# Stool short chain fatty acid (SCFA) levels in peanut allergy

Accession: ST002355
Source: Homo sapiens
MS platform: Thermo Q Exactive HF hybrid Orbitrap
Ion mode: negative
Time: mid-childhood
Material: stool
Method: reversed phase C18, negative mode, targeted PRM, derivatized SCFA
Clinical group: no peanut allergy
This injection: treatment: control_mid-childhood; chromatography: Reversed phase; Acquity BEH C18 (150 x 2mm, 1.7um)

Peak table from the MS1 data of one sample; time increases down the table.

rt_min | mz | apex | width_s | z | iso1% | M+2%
6.50 | 334.881 | 6.4e3 | 15 | - | - | -
6.50 | 183.913 | 5.8e3 | 7 | - | - | -
6.50 | 153.981 | 4.9e3 | 5 | - | - | -
6.50 | 318.875 | 4.8e3 | 9 | - | - | -
6.50 | 287.913 | 4.8e3 | 3 | - | - | -
6.51 | 303.110 | 1.8e4 | 2 | - | - | -
6.51 | 184.918 | 6.1e3 | 12 | - | - | -
6.51 | 172.941 | 2.8e4 | 26 | - | - | -
6.51 | 174.914 | 2.5e4 | 3 | - | - | -
6.51 | 277.914 | 1.3e4 | 64 | - | - | -
6.51 | 239.015 | 8.3e3 | 48 | - | - | -
6.51 | 420.860 | 5.6e3 | 8 | - | - | -
6.51 | 261.893 | 4.8e3 | 3 | - | - | -
6.51 | 252.099 | 2.8e4 | 3 | - | - | -
6.51 | 180.929 | 1.2e4 | 5 | - | - | -
6.51 | 298.888 | 5.6e3 | 14 | - | - | -
6.52 | 294.074 | 8.6e3 | 3 | - | - | -
6.52 | 223.902 | 7.4e3 | 20 | - | - | -
6.52 | 256.937 | 5.3e3 | 18 | - | - | -
6.52 | 182.921 | 1.4e4 | 6 | - | - | -
6.52 | 333.895 | 7.5e3 | 34 | - | - | -
6.52 | 173.118 | 4.9e3 | 6 | - | - | -
6.52 | 214.953 | 4.8e3 | 2 | - | - | -
6.53 | 180.812 | 6.7e3 | 19 | - | - | -
6.53 | 222.919 | 6.0e3 | 10 | - | - | -
6.53 | 315.095 | 6.0e3 | 3 | - | - | -
6.53 | 300.919 | 5.9e3 | 15 | - | - | -
6.54 | 206.057 | 1.8e4 | 3 | - | - | -
6.54 | 271.902 | 5.4e3 | 3 | - | - | -
6.54 | 266.079 | 1.3e4 | 4 | - | - | -
6.54 | 274.961 | 6.7e3 | 40 | - | - | -
6.54 | 343.894 | 6.2e3 | 7 | - | - | -
6.55 | 181.015 | 1.2e4 | 7 | - | - | -
6.55 | 199.899 | 8.9e3 | 4 | - | - | -
6.55 | 230.900 | 7.6e3 | 63 | - | - | -
6.56 | 174.996 | 2.3e4 | 8 | - | - | -
6.56 | 179.034 | 1.5e4 | 3 | - | - | -
6.56 | 235.990 | 1.2e4 | 7 | - | - | -
6.56 | 243.010 | 6.8e3 | 20 | - | - | -
6.56 | 247.023 | 6.7e3 | 3 | - | - | -
6.56 | 278.079 | 5.7e3 | 3 | - | - | -
6.56 | 158.892 | 5.3e3 | 14 | - | - | -
6.56 | 336.041 | 8.8e3 | 2 | - | - | -
6.56 | 364.200 | 6.3e3 | 1 | - | - | -
6.56 | 168.002 | 5.9e3 | 5 | - | - | -
6.56 | 392.847 | 5.3e3 | 11 | - | - | -
6.56 | 290.949 | 5.2e3 | 3 | - | - | -
6.57 | 180.813 | 5.6e3 | 2 | - | - | -
6.57 | 377.844 | 5.4e3 | 6 | - | - | -
6.57 | 184.950 | 5.0e3 | 8 | - | - | -
6.57 | 377.858 | 4.8e3 | 3 | - | - | -
6.57 | 378.108 | 7.1e3 | 3 | - | - | -
6.58 | 250.083 | 9.8e3 | 3 | - | - | -
6.58 | 433.837 | 5.1e3 | 3 | - | - | -
6.58 | 342.131 | 1.1e4 | 3 | - | - | -
6.58 | 365.889 | 9.1e3 | 3 | - | - | -
6.58 | 388.137 | 8.0e3 | 3 | - | - | -
6.58 | 405.127 | 5.9e3 | 2 | - | - | -
6.59 | 166.014 | 5.4e3 | 8 | - | - | -
6.59 | 356.924 | 5.1e3 | 4 | - | - | -
6.59 | 161.893 | 5.1e3 | 3 | - | - | -
6.59 | 310.051 | 1.2e4 | 3 | - | - | -
6.59 | 295.906 | 5.0e3 | 6 | - | - | -
6.60 | 196.946 | 1.0e4 | 15 | - | - | -
6.60 | 195.066 | 1.0e4 | 3 | - | - | -
6.60 | 212.020 | 2.7e4 | 49 | - | - | -
6.60 | 384.863 | 6.0e3 | 18 | - | - | -
6.60 | 177.952 | 5.2e3 | 18 | - | - | -
6.60 | 274.060 | 5.2e3 | 2 | - | - | -
6.60 | 165.930 | 4.9e3 | 4 | - | - | -
6.60 | 199.097 | 4.8e3 | 5 | - | - | -
6.60 | 301.079 | 1.4e4 | 3 | - | - | -
6.60 | 306.071 | 9.3e3 | 2 | - | - | -
6.60 | 342.095 | 7.6e3 | 2 | - | - | -
6.60 | 235.962 | 5.8e3 | 11 | - | - | -
6.60 | 354.896 | 5.0e3 | 6 | - | - | -
6.61 | 276.063 | 1.1e4 | 3 | - | - | -
6.61 | 198.922 | 5.8e3 | 9 | - | - | -
6.61 | 192.932 | 5.1e3 | 9 | - | - | -
6.61 | 271.050 | 4.8e3 | 12 | - | - | -
6.61 | 277.067 | 9.4e3 | 18 | - | - | -
6.61 | 400.111 | 6.1e3 | 2 | - | - | -
6.62 | 422.945 | 5.1e3 | 10 | - | - | -
6.62 | 187.873 | 4.9e3 | 10 | - | - | -
6.62 | 384.082 | 2.6e4 | 3 | 1 | 25 | -
6.62 | 199.899 | 1.0e4 | 6 | - | - | -
6.63 | 323.901 | 6.5e3 | 17 | - | - | -
6.63 | 163.039 | 5.6e3 | 17 | - | - | -
6.63 | 430.087 | 2.4e4 | 3 | 1 | 24 | -
6.63 | 280.094 | 1.1e4 | 3 | - | - | -
6.64 | 174.998 | 1.3e4 | 3 | - | - | -
6.64 | 185.916 | 5.7e3 | 11 | - | - | -
6.64 | 220.913 | 5.2e3 | 15 | - | - | -
6.64 | 366.888 | 4.9e3 | 12 | - | - | -
6.64 | 318.875 | 6.3e3 | 8 | - | - | -
6.64 | 169.086 | 4.9e3 | 7 | - | - | -
6.65 | 377.951 | 1.5e4 | 3 | - | - | -
6.65 | 359.946 | 9.3e3 | 4 | - | - | -
6.65 | 281.010 | 9.1e3 | 3 | - | - | -
6.65 | 289.906 | 6.5e3 | 2 | - | - | -
6.65 | 355.894 | 4.8e3 | 8 | - | - | -
6.66 | 211.046 | 3.0e4 | 3 | - | - | -
6.66 | 255.011 | 1.4e4 | 3 | - | - | -
6.66 | 299.935 | 1.3e4 | 3 | - | - | -
6.66 | 445.939 | 4.8e3 | 2 | - | - | -
6.66 | 252.099 | 2.1e4 | 4 | - | - | -
6.66 | 182.921 | 1.1e4 | 4 | - | - | -
6.66 | 184.918 | 5.6e3 | 5 | - | - | -
6.66 | 377.858 | 5.2e3 | 3 | - | - | -
6.66 | 280.938 | 4.9e3 | 2 | - | - | -
6.67 | 266.115 | 9.8e3 | 4 | - | - | -
6.67 | 191.107 | 5.0e3 | 11 | - | - | -
6.68 | 402.117 | 8.1e3 | 3 | - | - | -
6.68 | 356.924 | 5.6e3 | 5 | - | - | -
6.68 | 166.014 | 5.3e3 | 2 | - | - | -
6.68 | 219.950 | 5.1e3 | 14 | - | - | -
6.68 | 264.910 | 5.0e3 | 13 | - | - | -
6.69 | 167.071 | 5.1e3 | 16 | - | - | -
6.69 | 199.899 | 8.1e3 | 2 | - | - | -
6.69 | 249.032 | 6.6e3 | 3 | - | - | -
6.69 | 396.882 | 4.9e3 | 6 | - | - | -
6.70 | 284.932 | 5.3e3 | 17 | - | - | -
6.70 | 386.232 | 2.9e4 | 3 | - | - | -
6.70 | 448.220 | 1.3e4 | 3 | - | - | -
6.70 | 424.206 | 7.4e3 | 2 | - | - | -
6.70 | 276.980 | 5.0e3 | 5 | - | - | -
6.70 | 420.860 | 4.9e3 | 12 | - | - | -
6.71 | 422.209 | 1.8e4 | 3 | - | - | -
6.71 | 421.201 | 7.1e3 | 3 | - | - | -
6.71 | 384.875 | 6.1e3 | 14 | - | - | -
6.71 | 287.913 | 5.1e3 | 14 | - | - | -
6.71 | 231.955 | 5.1e3 | 11 | - | - | -
6.71 | 482.878 | 5.4e3 | 24 | - | - | -
6.72 | 238.047 | 1.9e4 | 3 | - | - | -
6.72 | 354.896 | 5.2e3 | 2 | - | - | -
6.72 | 199.899 | 1.1e4 | 2 | - | - | -
6.72 | 173.118 | 5.3e3 | 7 | - | - | -
6.72 | 323.939 | 4.9e3 | 10 | - | - | -
6.73 | 182.921 | 1.3e4 | 10 | - | - | -
6.73 | 207.976 | 6.8e3 | 24 | - | - | -
6.73 | 271.925 | 5.7e3 | 29 | - | - | -
6.73 | 392.847 | 5.6e3 | 4 | - | - | -
6.73 | 390.892 | 4.8e3 | 9 | - | - | -
6.73 | 427.152 | 2.7e4 | 2 | - | - | -
6.73 | 174.914 | 2.4e4 | 13 | - | - | -
6.73 | 364.157 | 2.4e4 | 2 | 1 | 15 | -
6.73 | 410.162 | 7.7e3 | 1 | - | - | -
6.73 | 189.053 | 5.8e3 | 32 | - | - | -
6.73 | 421.843 | 5.0e3 | 3 | - | - | -
6.74 | 182.899 | 9.5e3 | 27 | - | - | -
6.74 | 400.133 | 9.1e3 | 2 | - | - | -
6.74 | 355.856 | 5.9e3 | 12 | - | - | -
6.74 | 204.937 | 5.8e3 | 10 | - | - | -
6.74 | 377.844 | 5.0e3 | 8 | - | - | -
6.74 | 320.089 | 6.3e3 | 3 | - | - | -
6.74 | 443.831 | 4.9e3 | 1 | - | - | -
6.74 | 168.002 | 4.8e3 | 12 | - | - | -
6.75 | 270.949 | 5.9e3 | 11 | - | - | -
6.75 | 343.894 | 5.8e3 | 11 | - | - | -
6.75 | 280.008 | 5.5e3 | 17 | - | - | -
6.75 | 154.014 | 1.9e4 | 4 | - | - | -
6.75 | 355.126 | 1.1e4 | 3 | - | - | -
6.75 | 207.877 | 6.0e3 | 14 | - | - | -
6.75 | 325.185 | 5.4e3 | 14 | - | - | -
6.77 | 292.131 | 3.1e4 | 3 | 1 | 14 | -
6.77 | 199.899 | 8.4e3 | 3 | - | - | -
6.77 | 201.906 | 5.0e3 | 6 | - | - | -
6.77 | 192.932 | 4.9e3 | 9 | - | - | -
6.77 | 319.105 | 2.2e4 | 3 | - | - | -
6.78 | 209.079 | 2.5e4 | 18 | - | - | -
6.78 | 199.899 | 8.6e3 | 2 | - | - | -
6.78 | 282.129 | 8.4e3 | 5 | - | - | -
6.78 | 290.874 | 5.1e3 | 8 | - | - | -
6.78 | 261.851 | 8.6e3 | 46 | - | - | -
6.78 | 278.971 | 7.1e3 | 63 | - | - | -
6.78 | 188.887 | 6.6e3 | 19 | - | - | -
6.78 | 226.900 | 5.4e3 | 6 | - | - | -
6.78 | 422.945 | 5.2e3 | 5 | - | - | -
6.78 | 329.839 | 4.8e3 | 3 | - | - | -
6.79 | 335.100 | 8.0e3 | 2 | - | - | -
6.79 | 166.014 | 5.0e3 | 8 | - | - | -
6.80 | 171.019 | 8.6e3 | 17 | - | - | -
6.80 | 402.117 | 6.8e3 | 2 | - | - | -
6.80 | 239.123 | 5.0e3 | 12 | - | - | -
6.80 | 487.170 | 2.3e4 | 2 | 1 | 22 | -
6.80 | 267.848 | 5.4e3 | 6 | - | - | -
6.81 | 215.010 | 1.8e4 | 4 | - | - | -
6.81 | 453.927 | 4.9e3 | 11 | - | - | -
6.81 | 182.921 | 1.3e4 | 8 | - | - | -
6.81 | 165.030 | 1.1e4 | 3 | - | - | -
6.81 | 180.930 | 9.6e3 | 3 | - | - | -
6.81 | 458.862 | 7.0e3 | 55 | - | - | -
6.82 | 199.899 | 7.3e3 | 2 | - | - | -
6.82 | 237.956 | 6.0e3 | 12 | - | - | -
6.82 | 334.881 | 5.9e3 | 11 | - | - | -
6.82 | 352.873 | 5.1e3 | 4 | - | - | -
6.82 | 174.913 | 1.3e4 | 2 | - | - | -
6.82 | 163.897 | 1.1e4 | 16 | - | - | -
6.82 | 235.860 | 7.1e3 | 3 | - | - | -
6.82 | 243.012 | 6.9e3 | 8 | - | - | -
6.82 | 433.837 | 5.3e3 | 4 | - | - | -
6.82 | 271.925 | 5.2e3 | 2 | - | - | -
6.82 | 172.867 | 5.2e3 | 8 | - | - | -
6.83 | 174.997 | 2.4e4 | 9 | - | - | -
6.83 | 235.991 | 1.2e4 | 7 | - | - | -
6.83 | 280.938 | 5.2e3 | 9 | - | - | -
6.83 | 267.887 | 5.2e3 | 5 | - | - | -
6.83 | 242.874 | 5.1e3 | 3 | - | - | -
6.83 | 276.980 | 4.8e3 | 5 | - | - | -
6.84 | 174.997 | 2.1e4 | 3 | - | - | -
6.84 | 243.124 | 6.1e3 | 15 | - | - | -
6.84 | 384.863 | 5.0e3 | 11 | - | - | -
6.84 | 252.063 | 1.7e4 | 4 | - | - | -
6.84 | 436.878 | 1.6e4 | 68 | - | - | -
6.84 | 334.141 | 7.3e3 | 3 | - | - | -
6.84 | 454.114 | 5.2e3 | 2 | - | - | -
6.85 | 208.072 | 1.2e4 | 1 | - | - | -
6.85 | 341.090 | 9.7e3 | 2 | - | - | -
6.85 | 180.813 | 9.6e3 | 12 | - | - | -
6.85 | 227.092 | 6.9e3 | 6 | - | - | -
6.85 | 324.943 | 6.4e3 | 60 | - | - | -
6.85 | 284.932 | 6.3e3 | 8 | - | - | -
6.86 | 154.946 | 6.4e3 | 2 | - | - | -
6.86 | 481.877 | 5.7e3 | 15 | - | - | -
6.86 | 288.915 | 5.4e3 | 21 | - | - | -
6.86 | 292.871 | 5.3e3 | 9 | - | - | -
6.86 | 318.952 | 7.0e3 | 29 | - | - | -
6.86 | 447.910 | 6.6e3 | 37 | - | - | -
6.86 | 308.907 | 5.4e3 | 35 | - | - | -
6.86 | 162.982 | 4.9e3 | 2 | - | - | -
6.86 | 374.907 | 2.9e4 | 191 | - | - | -
6.86 | 246.886 | 1.5e4 | 66 | - | - | -
6.86 | 235.862 | 1.4e4 | 4 | - | - | -
6.86 | 278.078 | 1.3e4 | 3 | - | - | -
6.86 | 199.899 | 1.1e4 | 3 | - | - | -
6.86 | 196.947 | 9.5e3 | 2 | - | - | -
6.87 | 339.966 | 1.7e4 | 2 | - | - | -
6.88 | 197.923 | 9.3e3 | 2 | - | - | -
6.88 | 153.052 | 1.9e4 | 5 | - | - | -
6.88 | 349.995 | 1.7e4 | 5 | - | - | -
6.88 | 294.885 | 1.4e4 | 16 | - | - | -
6.88 | 277.097 | 1.4e4 | 5 | - | - | -
6.88 | 385.940 | 1.2e4 | 2 | - | - | -
6.88 | 159.102 | 8.6e3 | 3 | - | - | -
6.89 | 313.001 | 2.9e4 | 6 | - | - | -
6.89 | 301.121 | 2.8e4 | 5 | - | - | -
6.89 | 174.914 | 2.4e4 | 12 | - | - | -
6.89 | 480.128 | 2.3e4 | 4 | - | - | -
6.89 | 169.091 | 2.3e4 | 3 | - | - | -
6.89 | 317.952 | 2.1e4 | 90 | - | - | -
6.89 | 292.987 | 1.6e4 | 14 | - | - | -
6.89 | 413.890 | 1.4e4 | 7 | - | - | -
6.90 | 313.029 | 2.6e4 | 4 | - | - | -
6.90 | 275.094 | 2.6e4 | 5 | - | - | -
6.90 | 337.969 | 2.5e4 | 5 | - | - | -
6.90 | 294.954 | 2.4e4 | 10 | - | - | -
6.90 | 252.075 | 2.1e4 | 4 | - | - | -
6.90 | 313.991 | 2.0e4 | 6 | - | - | -
6.90 | 356.032 | 1.6e4 | 3 | - | - | -
6.90 | 297.137 | 2.6e4 | 4 | - | - | -
6.90 | 289.121 | 2.4e4 | 4 | - | - | -
6.90 | 211.092 | 2.3e4 | 4 | - | - | -
6.90 | 424.019 | 2.2e4 | 3 | - | - | -
6.90 | 332.922 | 1.8e4 | 5 | - | - | -
6.90 | 197.109 | 1.7e4 | 4 | - | - | -
6.91 | 349.079 | 2.2e4 | 5 | - | - | -
6.91 | 383.017 | 2.1e4 | 5 | - | - | -
6.91 | 487.985 | 2.0e4 | 3 | - | - | -
6.91 | 359.036 | 2.0e4 | 4 | - | - | -
6.91 | 304.144 | 1.8e4 | 3 | - | - | -
6.91 | 305.918 | 1.7e4 | 69 | - | - | -
6.91 | 180.929 | 1.7e4 | 8 | - | - | -
6.91 | 484.124 | 1.7e4 | 4 | - | - | -
6.91 | 408.010 | 1.5e4 | 3 | - | - | -
6.91 | 331.040 | 1.1e4 | 4 | - | - | -
6.92 | 317.025 | 2.4e4 | 5 | - | - | -
6.92 | 304.140 | 1.6e4 | 4 | - | - | -
6.92 | 395.909 | 1.9e4 | 21 | - | - | -
6.93 | 258.104 | 1.9e4 | 3 | - | - | -
6.93 | 403.879 | 1.8e4 | 12 | - | - | -
6.93 | 477.097 | 1.4e4 | 3 | - | - | -
6.93 | 245.047 | 1.6e4 | 3 | - | - | -
6.93 | 232.945 | 1.5e4 | 12 | - | - | -
6.93 | 437.849 | 1.4e4 | 20 | - | - | -
6.93 | 156.895 | 1.4e4 | 4 | - | - | -
6.93 | 160.892 | 1.1e4 | 5 | - | - | -
6.93 | 287.999 | 2.0e4 | 4 | - | - | -
6.93 | 165.066 | 1.9e4 | 4 | - | - | -
6.93 | 282.950 | 1.5e4 | 4 | - | - | -
6.93 | 196.947 | 1.3e4 | 4 | - | - | -
6.93 | 235.990 | 1.2e4 | 3 | - | - | -
6.93 | 191.930 | 1.1e4 | 4 | - | - | -
6.93 | 196.922 | 1.1e4 | 4 | - | - | -
6.93 | 165.019 | 1.0e4 | 4 | - | - | -
6.94 | 259.909 | 2.0e4 | 2 | - | - | -
6.94 | 233.947 | 1.8e4 | 42 | - | - | -
6.94 | 223.729 | 1.7e4 | 1 | - | - | -
6.94 | 181.015 | 1.2e4 | 6 | - | - | -
6.94 | 305.972 | 2.2e4 | 4 | - | - | -
6.94 | 460.159 | 2.1e4 | 2 | - | - | -
6.94 | 296.089 | 1.8e4 | 6 | - | - | -
6.94 | 250.965 | 1.6e4 | 6 | - | - | -
6.94 | 152.046 | 1.5e4 | 4 | - | - | -
6.94 | 287.906 | 1.5e4 | 3 | - | - | -
6.94 | 307.969 | 1.4e4 | 3 | - | - | -
6.94 | 275.906 | 1.3e4 | 2 | - | - | -
6.94 | 272.066 | 1.1e4 | 3 | - | - | -
6.94 | 344.964 | 1.1e4 | 2 | - | - | -
6.94 | 305.967 | 1.1e4 | 4 | - | - | -
6.94 | 375.844 | 1.0e4 | 1 | - | - | -
6.94 | 172.982 | 8.3e3 | 5 | - | - | -
6.95 | 232.932 | 1.8e4 | 16 | - | - | -
6.95 | 343.868 | 1.3e4 | 66 | - | - | -
6.95 | 215.105 | 8.7e3 | 2 | - | - | -
6.95 | 362.941 | 8.2e3 | 43 | - | - | -
6.95 | 203.218 | 1.4e4 | 1 | - | - | -
6.96 | 488.971 | 1.6e4 | 3 | - | - | -
6.96 | 250.145 | 1.4e4 | 10 | - | - | -
6.96 | 376.904 | 1.1e4 | 4 | - | - | -
6.96 | 323.901 | 8.1e3 | 5 | - | - | -
6.96 | 298.105 | 2.7e4 | 4 | - | - | -
6.96 | 455.127 | 1.3e4 | 3 | - | - | -
6.96 | 159.065 | 1.2e4 | 2 | - | - | -
6.96 | 414.890 | 1.2e4 | 4 | - | - | -
6.96 | 181.917 | 1.1e4 | 65 | - | - | -
6.96 | 288.937 | 1.0e4 | 33 | - | - | -
6.96 | 171.940 | 7.7e3 | 2 | - | - | -
6.96 | 234.934 | 7.4e3 | 13 | - | - | -
6.96 | 234.158 | 6.8e3 | 64 | - | - | -
6.96 | 222.983 | 6.4e3 | 12 | - | - | -
6.96 | 271.902 | 6.2e3 | 9 | - | - | -
6.97 | 224.921 | 1.5e4 | 24 | - | - | -
6.97 | 462.879 | 1.2e4 | 7 | - | - | -
6.97 | 159.893 | 9.3e3 | 8 | - | - | -
6.97 | 421.986 | 8.7e3 | 2 | - | - | -
6.97 | 188.100 | 7.0e3 | 7 | - | - | -
6.97 | 180.812 | 6.7e3 | 6 | - | - | -
6.97 | 342.967 | 1.9e4 | 4 | - | - | -
6.97 | 332.938 | 1.3e4 | 3 | - | - | -
6.97 | 328.895 | 9.9e3 | 9 | - | - | -
6.97 | 495.847 | 8.9e3 | 32 | - | - | -
6.97 | 422.946 | 5.4e3 | 3 | - | - | -
6.97 | 243.010 | 5.2e3 | 1 | - | - | -
6.97 | 289.997 | 1.6e4 | 4 | - | - | -
6.97 | 325.863 | 9.6e3 | 26 | - | - | -
6.97 | 286.913 | 7.0e3 | 63 | - | - | -
6.97 | 196.943 | 5.6e3 | 6 | - | - | -
6.98 | 244.985 | 3.0e4 | 39 | - | - | -
6.98 | 292.909 | 1.3e4 | 66 | - | - | -
6.98 | 308.959 | 1.2e4 | 4 | - | - | -
6.98 | 166.014 | 5.9e3 | 2 | - | - | -
6.98 | 248.891 | 5.3e3 | 5 | - | - | -
6.98 | 288.954 | 1.5e4 | 31 | - | - | -
6.98 | 182.921 | 1.1e4 | 4 | - | - | -
6.98 | 204.937 | 6.9e3 | 3 | - | - | -
6.98 | 355.856 | 5.7e3 | 9 | - | - | -
6.99 | 272.955 | 7.6e3 | 45 | - | - | -
6.99 | 216.937 | 5.1e3 | 12 | - | - | -
6.99 | 220.913 | 4.9e3 | 17 | - | - | -
7.00 | 228.903 | 1.1e4 | 3 | - | - | -
7.00 | 170.870 | 6.3e3 | 62 | - | - | -
7.00 | 164.896 | 5.0e3 | 2 | - | - | -
7.00 | 174.001 | 1.0e4 | 8 | - | - | -
7.00 | 172.929 | 6.6e3 | 32 | - | - | -
7.00 | 316.094 | 1.7e4 | 3 | - | - | -
7.00 | 354.958 | 9.1e3 | 8 | - | - | -
7.00 | 276.922 | 5.6e3 | 11 | - | - | -
7.00 | 334.881 | 5.3e3 | 19 | - | - | -
7.01 | 296.891 | 8.5e3 | 29 | - | - | -
7.01 | 489.872 | 7.1e3 | 12 | - | - | -
7.01 | 240.925 | 5.7e3 | 8 | - | - | -
7.01 | 295.882 | 5.4e3 | 3 | - | - | -
7.01 | 420.860 | 5.0e3 | 3 | - | - | -
7.01 | 213.055 | 1.4e4 | 5 | - | - | -
7.02 | 174.997 | 2.1e4 | 4 | - | - | -
7.02 | 154.918 | 1.3e4 | 47 | - | - | -
7.02 | 199.899 | 9.8e3 | 4 | - | - | -
7.02 | 228.964 | 7.4e3 | 63 | - | - | -
7.02 | 382.912 | 6.0e3 | 2 | - | - | -
7.02 | 188.887 | 6.0e3 | 35 | - | - | -
7.02 | 288.915 | 5.0e3 | 8 | - | - | -
7.02 | 166.014 | 4.9e3 | 4 | - | - | -
7.03 | 327.897 | 6.5e3 | 12 | - | - | -
7.03 | 415.867 | 6.1e3 | 4 | - | - | -
7.03 | 160.841 | 4.8e3 | 4 | - | - | -
7.03 | 322.905 | 9.6e3 | 58 | - | - | -
7.03 | 416.133 | 8.1e3 | 3 | - | - | -
7.03 | 199.939 | 6.2e3 | 57 | - | - | -
7.03 | 235.992 | 5.1e3 | 2 | - | - | -
7.04 | 182.921 | 9.2e3 | 5 | - | - | -
7.04 | 335.100 | 9.1e3 | 3 | - | - | -
7.04 | 321.943 | 8.4e3 | 45 | - | - | -
7.04 | 339.912 | 6.1e3 | 6 | - | - | -
7.04 | 177.952 | 4.9e3 | 2 | - | - | -
7.04 | 187.934 | 7.5e3 | 13 | - | - | -
7.04 | 219.931 | 6.4e3 | 15 | - | - | -
7.04 | 181.017 | 5.2e3 | 2 | - | - | -
7.05 | 199.899 | 8.0e3 | 2 | - | - | -
7.05 | 323.938 | 5.0e3 | 6 | - | - | -
7.05 | 210.929 | 4.8e3 | 6 | - | - | -
